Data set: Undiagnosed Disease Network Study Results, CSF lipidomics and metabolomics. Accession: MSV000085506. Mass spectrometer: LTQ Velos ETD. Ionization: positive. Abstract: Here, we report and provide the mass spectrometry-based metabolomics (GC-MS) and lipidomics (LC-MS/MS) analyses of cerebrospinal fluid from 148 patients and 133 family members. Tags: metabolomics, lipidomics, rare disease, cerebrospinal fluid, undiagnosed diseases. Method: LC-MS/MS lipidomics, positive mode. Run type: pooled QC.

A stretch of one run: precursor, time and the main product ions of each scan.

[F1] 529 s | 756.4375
669.4237: 10000; 738.6024: 3348; 671.3864: 3104; 698.5074: 2919
696.4508: 2745; 739.4872: 2066; 693.6232: 1979; 695.5508: 1809
697.5152: 1579; 730.6553: 1573; 699.4962: 1553; 713.6183: 1502
613.2218: 1498; 703.6868: 1330; 737.6231: 1231; 747.8957: 1072
680.4815: 1033; 538.4212: 1003; 672.1188: 961; 724.3558: 907
457.2004: 896; 721.5023: 829; 655.3556: 826; 745.5830: 720
720.6491: 699; 694.7673: 687; 674.5555: 658; 626.3562: 654

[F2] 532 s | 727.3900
669.3113: 10000; 727.3952: 8906; 709.3603: 3493; 710.3686: 2957
667.7001: 2853; 701.7365: 2810; 661.3878: 1542; 393.2793: 1397
683.4921: 1379; 681.2851: 1172; 638.7802: 1001; 651.0758: 987
373.2104: 953; 550.3699: 939; 439.2742: 935; 718.1387: 922
653.3471: 904; 632.6208: 876; 659.4662: 861; 377.8294: 840
684.7355: 838; 291.2248: 802; 691.2063: 789; 664.4584: 782
471.1393: 773; 443.3081: 764; 628.5343: 715; 280.9486: 706

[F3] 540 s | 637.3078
581.2433: 10000; 525.1808: 4041; 393.0878: 1650; 637.2991: 1073
337.0249: 717; 353.1888: 597; 469.1185: 419; 147.1174: 144
239.0474: 116; 295.1106: 107

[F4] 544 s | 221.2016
203.1551: 10000; 161.1794: 1833; 175.2061: 1716; 204.2097: 1698
193.1979: 1366; 165.1559: 1272; 177.2068: 738; 109.0578: 621
159.1481: 600; 205.0840: 572; 179.9998: 559; 171.1599: 459
121.1626: 448; 162.0350: 392; 111.1213: 378; 185.1264: 321
99.0928: 319; 149.1556: 223; 173.2195: 213; 119.0999: 202

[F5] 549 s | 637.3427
353.1888: 10000; 637.3448: 9619; 581.2857: 9180; 525.2241: 2455
165.0317: 1476; 297.1260: 1212; 241.0634: 739; 525.1579: 557
393.0877: 401; 229.0995: 251; 239.0844: 250; 469.1584: 184
337.0248: 159; 147.1174: 107

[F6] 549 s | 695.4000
637.3436: 10000; 695.3963: 4333; 581.2800: 2227; 353.1883: 675
184.0744: 165

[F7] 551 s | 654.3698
637.3502: 10000; 636.4094: 1708; 594.0966: 752; 619.5260: 718
596.4106: 489; 578.4387: 424; 595.5015: 374; 569.2464: 368
617.8825: 354; 598.2955: 343; 610.2714: 324; 436.1367: 307
615.9271: 289; 310.3071: 277; 597.2867: 276; 570.2565: 229
524.2281: 199; 573.0637: 191; 553.4481: 191; 184.0935: 186
311.1271: 185; 638.1312: 182; 495.2030: 177; 618.5472: 170
622.4002: 166; 645.5012: 165; 374.1914: 164; 566.3019: 161

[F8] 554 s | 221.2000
203.1378: 10000; 161.1676: 2669; 179.0817: 1714; 165.0940: 1502
204.1966: 998; 147.1325: 938; 135.1631: 742; 125.1533: 712
133.1459: 694; 113.1483: 602; 185.2056: 556; 162.0007: 392
111.0856: 360; 191.0829: 343; 160.1895: 263; 122.1061: 207
195.1737: 191

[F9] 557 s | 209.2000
191.1732: 10000; 182.1947: 3970; 167.0185: 3832; 149.1133: 2187
139.1564: 2144; 151.1757: 1400; 153.0650: 1005; 181.1941: 802
173.2161: 779; 113.0975: 438; 123.1323: 438; 124.1350: 398
85.0863: 242; 133.1649: 130; 131.0880: 116

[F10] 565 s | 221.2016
203.1369: 10000; 161.1235: 4377; 175.1994: 2353; 193.2035: 1622
179.1358: 1438; 204.1665: 1200; 165.0948: 1178; 151.0586: 1012
113.1201: 929; 123.0987: 797; 133.1281: 694; 159.1479: 548
147.0918: 379; 162.0398: 367; 111.1277: 329; 124.1407: 325
138.9154: 212

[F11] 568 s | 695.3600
184.0737: 10000; 185.0773: 998; 590.2590: 337; 205.8781: 287
301.3707: 279; 640.2256: 270; 111.8680: 266; 618.1849: 264
475.7091: 258; 188.1800: 251; 343.8324: 246; 139.0184: 240
412.3596: 240; 283.1759: 229; 242.0459: 223; 531.0651: 221

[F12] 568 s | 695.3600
184.1140: 10000; 677.4424: 5451; 635.3699: 3211; 637.4976: 2784
621.4019: 2535; 365.1949: 2370; 185.0874: 2352; 651.4221: 1416
619.2300: 1405; 379.4005: 1295; 565.4346: 1268; 457.4002: 1265
610.1663: 1259; 536.6960: 1107; 636.7713: 1086; 413.2994: 940
659.4163: 911; 567.1760: 882; 620.7811: 814; 421.3628: 800
414.3059: 772; 493.2755: 760; 507.3147: 741; 409.1292: 680
678.2734: 659; 607.0754: 636; 451.1903: 636; 663.9226: 621

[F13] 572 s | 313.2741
257.2485: 10000; 239.2038: 7725; 95.0846: 3300; 109.0831: 2951
83.0970: 2559; 81.0821: 2378; 123.1096: 2373; 97.1080: 1958
137.1284: 1695; 221.2386: 1166; 85.0938: 977; 295.2623: 942
111.1078: 845; 125.1146: 743; 67.0415: 507; 69.0921: 394
99.0817: 352; 253.1244: 327; 103.1125: 311

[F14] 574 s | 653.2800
597.2220: 10000; 653.2839: 7417; 541.1591: 3523; 329.0982: 895
409.0649: 723; 385.1606: 374; 485.0961: 181; 99.0263: 139
465.1280: 104

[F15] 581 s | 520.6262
462.5647: 10000; 503.3463: 5444; 502.3428: 1009; 461.3952: 499
463.2639: 392; 485.2242: 319; 460.2379: 230; 511.9064: 191
484.5241: 180; 514.5663: 169; 476.1238: 153; 477.1780: 141
439.1335: 137; 371.1745: 127; 435.1346: 106

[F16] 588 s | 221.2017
221.2036: 10000; 203.0941: 2457; 175.1879: 654; 179.1515: 491
161.1833: 414; 163.1922: 406; 165.1379: 326; 193.2180: 321
204.0556: 283; 123.0602: 259; 109.1402: 195; 133.1324: 174
113.1280: 144; 83.0864: 117; 159.1423: 106; 164.1324: 105
147.1346: 97; 151.1223: 84; 177.1726: 77; 137.1331: 73
97.1224: 67; 153.1935: 65

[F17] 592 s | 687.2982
631.2373: 10000; 575.1746: 8101; 387.1502: 6924; 331.0871: 2505
687.3004: 2350; 198.9929: 1995; 519.1116: 1475; 239.0476: 233
147.1174: 185; 245.0947: 169; 275.0243: 151; 189.1644: 120

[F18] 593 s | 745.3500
687.3003: 10000; 631.2373: 7593; 575.1711: 1761; 745.3452: 1555
184.0735: 1010; 387.1524: 916; 468.0320: 704; 128.9636: 612
424.6740: 576; 258.0067: 531; 279.7411: 511; 247.2517: 497
284.7943: 495

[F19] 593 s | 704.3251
133.0863: 10000; 104.1071: 8452; 177.1126: 3257; 592.2383: 2644
184.0745: 2228; 117.0911: 1497; 102.0677: 1292; 473.2357: 1283
491.2509: 1013; 124.0815: 951; 131.0714: 656; 97.1011: 574
134.0909: 564; 502.3015: 533; 576.3348: 498; 459.0816: 454
129.8447: 426; 565.3773: 421; 619.9565: 419; 546.2503: 411
392.9612: 374; 115.9267: 373; 506.9513: 357; 110.8708: 317

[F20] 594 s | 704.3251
687.3076: 10000; 695.3455: 5391; 696.1259: 1420; 569.1772: 381
648.3680: 365; 688.1214: 181; 651.2362: 138; 378.0756: 128
561.4233: 115; 673.0132: 109; 221.1541: 104

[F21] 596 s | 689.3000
633.2354: 10000; 577.1721: 7910; 389.1473: 5864; 632.2406: 3333
576.1776: 2720; 689.2989: 2344; 333.0844: 2057; 388.1535: 1901
200.9897: 1782; 387.1502: 1415; 521.1096: 1334; 198.9928: 928
575.1744: 757; 331.0871: 677; 332.0905: 621; 520.1147: 459
631.2354: 376; 239.0474: 265; 519.1136: 244; 199.9965: 231
147.1172: 228; 245.0949: 184; 189.1643: 129; 189.0311: 111

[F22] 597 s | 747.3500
689.3738: 10000; 688.4870: 3647; 687.3223: 2903; 729.5486: 2373
739.1353: 2164; 730.6213: 1119; 617.4898: 652; 703.3852: 635
613.0897: 522; 547.3659: 456; 653.5535: 455; 355.8719: 408
728.4149: 403; 561.3932: 394; 662.3907: 334; 643.4674: 294
717.2859: 274; 680.8615: 273; 670.8698: 257; 441.0254: 248
690.3697: 242; 684.2476: 226; 655.6370: 214; 485.2581: 209
658.3025: 206; 644.2816: 200; 450.2782: 199; 544.6594: 193

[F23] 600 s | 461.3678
205.1057: 10000; 206.1118: 9238; 163.1172: 6123; 223.1386: 5918
162.1110: 1899; 401.3474: 1871; 191.1124: 747; 204.0995: 598
400.3410: 475; 163.0950: 463; 164.1012: 390; 192.0963: 389
443.3606: 363; 190.1059: 359; 134.0906: 345; 136.1064: 339
133.0844: 259; 442.3517: 255; 222.1325: 205; 174.0859: 185
173.0790: 184; 163.0155: 180; 149.0235: 121; 191.0908: 114
135.0999: 104

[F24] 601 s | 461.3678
223.1273: 10000; 429.3538: 7095; 428.4109: 2705; 443.3481: 1992
205.0947: 1903; 401.3334: 1816; 206.0855: 1379; 442.3194: 1186
222.2421: 612; 400.3438: 568; 163.1049: 320; 204.1351: 219
444.3202: 190; 289.2320: 163; 303.1937: 137; 155.0959: 110
425.2939: 107

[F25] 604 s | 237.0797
219.1760: 10000; 179.2013: 2675; 191.1613: 1788; 104.0723: 1607
177.1678: 1451; 220.1871: 1226; 201.2022: 1084; 123.1188: 956
105.1407: 721; 163.1740: 624; 205.1718: 585; 138.1745: 510
181.1491: 491; 161.1363: 406; 218.2144: 371; 149.1941: 337
165.1463: 315; 193.1809: 310; 207.1553: 239; 167.1293: 177
151.1113: 177; 81.0102: 169; 140.0863: 169; 173.1891: 115
125.1305: 112; 171.1940: 101

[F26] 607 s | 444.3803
444.3821: 10000; 427.3226: 8794; 426.3403: 2913; 409.3063: 1870
341.0960: 1495; 384.2148: 1416; 385.2924: 1027; 325.2968: 987
359.1752: 950; 386.3397: 789; 357.1399: 776; 408.3924: 762
342.2067: 698; 428.1647: 682; 367.3304: 635; 387.3965: 546
356.2243: 511; 381.2649: 507; 309.2944: 486; 400.2896: 423
314.3315: 410; 401.2124: 393; 183.1404: 392; 234.1967: 378
169.1092: 362; 285.2679: 348; 432.8658: 336; 370.2511: 321

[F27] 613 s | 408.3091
250.1790: 10000; 97.0650: 7362; 390.2298: 6353; 390.2653: 6159
123.0807: 5403; 289.7030: 4645; 171.0650: 3900; 272.9698: 3732
154.8210: 3718

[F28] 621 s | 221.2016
203.1289: 10000; 175.1299: 3657; 163.1975: 1908; 161.1847: 1552
204.0257: 1518; 179.1231: 879; 165.1912: 836; 157.0586: 495
149.1882: 349; 159.1520: 342; 189.1584: 319; 151.1523: 315
125.0881: 293; 135.1587: 270; 185.1984: 238

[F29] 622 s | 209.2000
191.1132: 10000; 167.0327: 3330; 149.0208: 3052; 152.1477: 2269
192.1683: 1635; 139.1721: 1464; 151.1182: 1232; 124.1571: 1134
153.1805: 778; 163.1913: 693; 121.1049: 648; 181.2061: 630
135.0889: 617; 173.1010: 507; 113.0565: 478; 177.1964: 475
123.1395: 416; 111.0914: 311; 133.1136: 231; 125.0863: 211
138.1746: 125; 83.0941: 118; 103.1022: 100

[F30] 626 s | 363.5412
90.1262: 10000; 346.4296: 4399; 346.4111: 4089; 307.1306: 3314
346.3931: 2983; 275.1631: 2951; 346.6626: 2908; 123.1169: 2436
140.9471: 2301; 138.1803: 2254; 345.1529: 2230; 322.1119: 2049

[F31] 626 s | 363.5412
247.1175: 10000; 303.2042: 9355; 307.3109: 5737; 305.2525: 3555
327.2896: 3503; 195.1081: 2939; 321.2723: 2890; 301.3614: 2569
149.0870: 2517; 133.0538: 2244; 179.0567: 2041; 233.1140: 2032
319.2374: 1965; 275.1953: 1849; 331.3339: 1767; 317.2498: 1711
251.1591: 1586; 209.1307: 1523; 304.2612: 1511; 193.1614: 1453
235.1315: 1441; 281.2106: 1431; 123.1506: 1406; 205.1378: 1330
306.2059: 1326; 223.2384: 1316; 265.2250: 1282; 267.1430: 1238

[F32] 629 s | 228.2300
193.1814: 10000; 211.2278: 9077; 175.2249: 4864; 210.1127: 4241
170.2060: 1833; 192.2347: 1737; 168.1815: 1660; 182.0009: 731
115.1115: 418

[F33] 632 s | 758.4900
505.2338: 10000; 699.9193: 9740; 374.2068: 7539; 407.2571: 4680
120.9661: 3552; 385.2753: 2808; 357.1460: 1932; 698.9153: 1421
219.1739: 1371; 283.2626: 1331; 184.0751: 1291; 411.1106: 1190
341.0186: 1154; 695.9857: 1103; 715.9536: 1088; 721.3085: 1084
469.3142: 1058; 700.9330: 1032; 364.2372: 1032; 276.7224: 1007
118.0965: 957; 135.1052: 933; 96.1311: 912; 681.1201: 910
414.4185: 895

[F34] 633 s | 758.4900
505.2444: 10000; 699.9078: 7766; 374.1315: 3736; 698.6967: 2918
741.4373: 2756; 740.4647: 2745; 723.1730: 1669; 700.8448: 1493
503.1616: 1289; 281.0309: 1253; 739.6298: 1235; 701.4821: 1215
439.2040: 1074; 702.5215: 1002; 720.0047: 820; 681.5399: 770
726.7560: 768; 715.3768: 654; 697.4796: 574; 683.3052: 565
690.3706: 526; 219.2298: 497; 407.3467: 482; 636.4460: 471
660.2285: 464; 705.4210: 460; 504.1006: 420; 673.5815: 409

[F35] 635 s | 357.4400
339.3040: 10000; 269.1697: 3817; 297.2449: 2842

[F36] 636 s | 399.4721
299.1774: 10000; 381.2713: 3816; 376.4121: 2041; 199.1380: 1741
339.2715: 1648; 255.2096: 1541; 311.3256: 1235; 353.3430: 1179
267.2396: 1177; 115.1093: 935; 382.3294: 800; 325.2368: 661
269.1243: 505; 300.2339: 494; 363.4118: 478; 341.2878: 472
296.3274: 453; 343.2617: 443; 253.2096: 409; 146.1461: 393
273.2258: 392; 283.1146: 334; 301.2329: 331; 211.2018: 330
281.1176: 319; 239.2046: 310; 251.1693: 294; 285.2439: 293

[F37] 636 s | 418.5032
376.4567: 10000; 377.4604: 2617; 357.4408: 810; 117.0770: 398
98.9751: 286; 375.4498: 263; 358.3354: 190; 358.3165: 145
358.7644: 112

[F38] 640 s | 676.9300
357.4399: 10000; 375.4507: 3081; 376.4566: 3081; 356.4348: 250

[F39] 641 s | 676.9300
358.4334: 10000; 375.3258: 994; 376.4013: 712; 659.4726: 404
658.3574: 131; 617.3756: 126; 547.3366: 120; 619.4866: 109

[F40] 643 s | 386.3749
369.2243: 10000; 368.2659: 2880; 351.2041: 2229; 330.8572: 1739
326.1984: 1623; 255.1108: 1450; 327.2034: 1206; 328.3417: 1147
341.1049: 1089; 237.1898: 714; 340.3686: 714; 198.1290: 681
325.0756: 603; 342.3212: 598; 183.0943: 531; 322.2123: 514
207.2213: 509; 204.1823: 490; 311.2682: 481; 309.1866: 463
133.1375: 439; 185.1951: 436; 196.0959: 418; 344.3211: 414
179.2075: 413; 350.1500: 412; 199.1538: 386; 186.0686: 379

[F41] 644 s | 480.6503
480.6508: 10000; 134.1340: 2495; 180.1760: 1051; 162.1433: 808
163.1494: 573; 133.1277: 264; 167.9940: 165; 179.1697: 101
462.6511: 74; 135.1406: 67; 254.2491: 60; 161.1369: 50

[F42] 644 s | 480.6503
463.5043: 10000; 134.0916: 4090; 433.6607: 2374; 388.6632: 2116
461.8682: 1822; 421.2661: 1516; 410.4540: 1314; 393.2549: 1048
420.3305: 945; 406.3796: 863; 162.1829: 648; 423.2326: 590
415.4794: 586

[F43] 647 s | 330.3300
330.3292: 10000; 313.3016: 5962; 186.0586: 5334; 145.1046: 2717
312.2949: 818; 258.0960: 495; 227.0810: 472

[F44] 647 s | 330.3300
313.3204: 10000; 312.3182: 8426; 311.3734: 848

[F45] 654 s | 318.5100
111.1488: 10000

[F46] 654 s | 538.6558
206.1553: 10000; 146.1118: 5342; 132.0961: 4287; 132.1183: 2491
238.1817: 1147; 131.1121: 431; 207.1590: 230; 205.1492: 207
164.1447: 206; 105.1073: 101

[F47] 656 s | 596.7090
538.5981: 10000; 578.4695: 1595; 579.4175: 1285; 536.9860: 709
511.0461: 512; 561.4705: 418; 509.2924: 406; 577.7524: 346
566.8669: 293; 520.4491: 287; 560.6483: 280; 553.2599: 246
540.1882: 230; 557.9973: 198; 535.8920: 195; 437.2103: 184
353.2175: 181; 295.0556: 179; 467.0929: 169; 409.2455: 168
446.0489: 168; 534.4382: 167; 447.1298: 161; 552.5291: 161
511.9310: 160; 533.6245: 157; 479.3450: 146; 311.1381: 141

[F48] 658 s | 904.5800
887.7263: 10000; 887.1046: 2229; 856.5798: 786; 385.3219: 604
800.4890: 555; 844.6379: 436; 843.5568: 379; 819.5072: 359
822.6395: 356; 585.4052: 350; 586.4512: 336; 635.4900: 327
846.5693: 296; 605.4289: 246; 619.9662: 245; 311.2364: 217
485.3375: 213; 860.5679: 201; 818.8978: 200; 341.3487: 199
441.3624: 191; 309.1880: 189; 889.3253: 182; 584.3247: 178
845.5867: 164; 799.4800: 156; 869.3948: 153; 882.4505: 151

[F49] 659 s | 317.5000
111.1226: 10000; 94.0894: 5244; 238.1313: 4255; 299.3143: 4102
274.2616: 2739; 124.0852: 2595; 238.8217: 2429; 257.1927: 1984
314.7580: 1425; 243.8275: 1324; 255.2879: 1240; 297.7171: 1187
141.0774: 1118; 285.2626: 1106; 157.7982: 1045; 275.2703: 1042
273.1676: 932

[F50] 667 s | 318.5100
95.1302: 10000

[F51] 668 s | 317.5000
126.1160: 10000; 299.3454: 3674; 133.1278: 2881; 159.1378: 2698
285.1963: 2318; 134.0587: 1605; 233.1880: 1589
